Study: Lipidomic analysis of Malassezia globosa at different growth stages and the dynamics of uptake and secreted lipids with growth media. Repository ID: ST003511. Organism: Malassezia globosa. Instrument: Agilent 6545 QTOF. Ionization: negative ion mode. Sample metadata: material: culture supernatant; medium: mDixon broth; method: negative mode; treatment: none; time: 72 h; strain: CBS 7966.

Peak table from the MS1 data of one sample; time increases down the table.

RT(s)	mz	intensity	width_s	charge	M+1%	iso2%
875	246.027	1.7e3	7	-	-	-
875	165.041	1.1e3	3	-	-	-
875	245.029	9.5e2	10	-	-	-
875	116.928	9.3e2	8	-	-	-
877	105.018	1.4e3	5	-	-	-
877	176.020	1.1e3	15	-	-	-
878	177.017	1.1e3	26	-	-	-
879	1035.257	1.1e3	4	-	-	-
879	1033.259	1.5e3	7	-	-	-
880	182.988	1.3e3	7	-	-	-
881	217.035	1.0e3	7	-	-	-
882	168.836	1.2e3	7	-	-	-
883	159.022	1.1e3	4	-	-	-
884	709.152	9.6e2	16	-	-	-
884	231.015	1.1e3	3	-	-	-
884	145.049	1.1e3	5	-	-	-
886	134.895	1.1e3	9	-	-	-
886	192.015	1.0e3	9	-	-	-
886	218.031	1.7e3	5	-	-	-
886	102.006	1.1e3	2	-	-	-
887	311.170	1.8e3	8	-	-	-
888	284.268	1.1e3	9	-	-	-
889	160.010	1.0e3	5	-	-	-
889	245.030	9.4e2	6	-	-	-
891	172.831	1.7e3	3	-	-	-
893	123.902	1.6e3	11	-	-	-
893	116.026	1.1e3	6	-	-	-
893	107.025	1.1e3	5	-	-	-
895	230.015	1.1e3	3	-	-	-
895	159.022	1.0e3	6	-	-	-
896	125.900	1.4e3	2	-	-	-
896	221.024	9.8e2	4	-	-	-
897	113.003	2.0e3	3	-	-	-
897	560.330	9.6e2	8	-	-	-
898	234.027	1.8e3	2	-	-	-
900	177.015	1.2e3	5	-	-	-
900	251.019	9.7e2	2	-	-	-
902	207.011	1.6e3	20	-	-	-
905	219.029	1.4e3	22	-	-	-
905	517.322	1.5e3	24	-	-	-
905	160.009	1.2e3	14	-	-	-
906	185.010	9.9e2	15	-	-	-
907	729.618	1.6e3	21	-	-	-
907	202.998	9.7e2	6	-	-	-
907	989.235	1.1e3	6	1	80	-
907	457.301	1.0e3	9	-	-	-
908	112.007	2.1e3	2	-	-	-
908	746.615	1.2e3	12	-	-	-
908	145.049	1.1e3	5	-	-	-
908	461.330	9.8e2	12	-	-	-
908	155.017	9.5e2	3	-	-	-
908	231.013	1.3e3	11	-	-	-
908	246.026	1.3e3	16	-	-	-
908	471.382	1.3e3	9	-	-	-
908	337.206	1.2e3	20	-	-	-
908	607.461	1.1e3	7	1	41	-
908	458.316	9.5e2	5	-	-	-
908	1176.783	9.4e2	8	-	-	-
908	311.170	2.3e3	10	-	-	-
908	340.204	9.6e2	11	-	-	-
908	218.053	9.4e2	9	-	-	-
909	443.350	1.1e3	9	-	-	-
909	725.645	9.6e2	4	-	-	-
909	452.296	9.4e2	6	-	-	-
909	129.021	2.0e3	12	-	-	-
909	451.294	1.8e3	9	-	-	-
909	173.010	1.3e3	7	-	-	-
909	501.324	1.2e3	17	-	-	-
909	265.149	1.1e3	9	-	-	-
909	503.322	1.0e3	12	-	-	-
910	200.022	9.5e2	9	-	-	-
910	104.001	1.4e3	8	-	-	-
910	235.023	1.3e3	16	-	-	-
911	558.333	1.7e3	12	-	-	-
911	217.034	9.3e2	16	-	-	-
911	161.004	1.8e3	5	-	-	-
911	239.060	1.1e3	8	-	-	-
911	193.011	1.3e3	3	-	-	-
912	416.325	1.3e3	4	-	-	-
912	417.323	2.0e3	11	-	-	-
912	255.233	1.0e3	4	-	-	-
912	218.014	9.9e2	13	-	-	-
913	559.329	2.0e3	17	-	-	-
913	293.180	1.9e3	14	-	-	-
913	156.014	1.3e3	12	-	-	-
913	230.015	1.2e3	2	-	-	-
914	249.022	2.1e3	5	-	-	-
914	223.028	1.1e3	3	-	-	-
914	221.024	1.2e3	7	-	-	-
915	233.030	1.2e3	6	-	-	-
915	206.015	1.2e3	17	-	-	-
916	128.002	1.3e3	3	-	-	-
916	311.297	1.1e3	6	-	-	-
916	189.022	1.0e3	6	-	-	-
917	102.005	1.1e3	4	-	-	-
917	247.025	1.7e3	6	-	-	-
917	177.001	1.5e3	12	-	-	-
918	415.322	1.2e3	18	-	-	-
918	134.895	9.9e2	9	-	-	-
918	202.999	9.5e2	5	-	-	-
